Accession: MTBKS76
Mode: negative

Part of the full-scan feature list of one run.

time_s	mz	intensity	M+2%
1565	945.155	4.4e3	-
1565	480.586	3.6e3	-
1565	742.116	3.3e3	-
1565	740.955	3.2e3	-
1565	742.335	3.2e3	-
1565	853.107	2.7e3	-
1565	741.448	2.5e3	-
1565	444.091	2.2e3	-
1565	742.296	1.9e3	-
1567	1213.391	1.7e4	-
1567	739.177	1.1e4	-
1567	763.174	8.2e3	-
1567	855.145	6.1e3	-
1567	831.163	4.6e3	-
1567	370.605	3.8e3	-
1567	740.930	3.4e3	-
1567	388.587	3.1e3	-
1567	893.143	2.7e3	-
1569	219.966	3.1e3	-
1569	835.359	2.4e3	-
1571	943.385	6.9e3	-
1571	221.067	6.5e3	-
1571	207.060	5.0e3	-
1571	507.166	3.3e3	-
1573	691.159	1.0e4	64
1573	679.800	9.9e3	-
1573	820.300	7.1e3	-
1573	607.164	3.9e3	-
1573	235.594	3.8e3	-
1573	567.176	2.5e3	-
1573	715.137	2.0e3	-
1574	1099.688	3.3e3	-
1574	713.140	3.1e3	-
1576	569.076	1.6e3	-
1579	1051.294	2.0e3	-
1579	174.052	1.6e3	-
1579	773.279	1.4e3	-
1581	761.341	1.4e4	9
1581	346.677	9.0e3	-
1581	715.335	6.6e3	-
1581	729.329	6.5e3	23
1581	913.325	4.6e3	71
1581	231.120	3.8e3	-
1581	1042.466	2.4e3	-
1581	707.332	2.3e3	-
1581	691.336	2.3e3	-
1581	777.304	1.8e3	-
1581	783.323	1.8e3	-
1581	755.275	1.6e3	-
1581	935.307	1.4e3	-
1581	746.264	1.3e3	-
1586	394.109	1.2e4	-
1588	504.210	1.4e3	-
1588	415.162	1.2e3	-
1591	367.104	1.7e4	-
1591	435.092	2.9e3	-
1591	1213.681	2.7e3	-
1591	919.399	2.5e3	-
1591	314.951	1.3e3	-
1594	416.908	1.4e3	-
1594	1321.659	1.2e3	-
1597	567.210	2.2e3	-
1597	349.114	2.0e3	-
1597	442.927	1.6e3	-
1597	437.667	1.4e3	-
1600	462.912	3.1e3	-
1600	380.129	3.0e3	-
1600	484.078	2.6e3	-
1600	325.097	2.1e3	-
1602	438.933	2.4e3	-
1602	1214.685	1.9e3	-
1602	1319.659	1.4e3	-
1602	322.123	1.3e3	-
1605	416.091	1.1e4	-
1605	591.231	1.7e3	-
1605	553.288	1.4e3	-
1605	577.252	1.3e3	-
1608	377.182	1.3e4	-
1608	445.170	2.3e3	-
1611	303.238	1.7e3	-
1614	449.204	3.1e3	-
1617	471.188	8.6e3	-
1617	405.177	3.8e3	-
1617	478.061	2.3e3	-
1620	1110.540	2.5e3	-
1620	427.198	2.4e3	-
1620	539.176	2.0e3	-
1620	174.052	1.4e3	-
1620	384.080	1.2e3	-
1623	354.938	3.2e3	-
1626	1148.703	2.5e3	-
1626	592.052	2.2e3	-
1628	378.186	2.6e3	-
1628	395.112	2.5e3	-
1628	551.147	2.2e3	-
1631	370.222	2.9e3	-
1631	417.094	2.4e3	-
1634	359.135	1.4e4	-
1634	302.234	1.4e4	-
1634	427.123	2.9e3	-
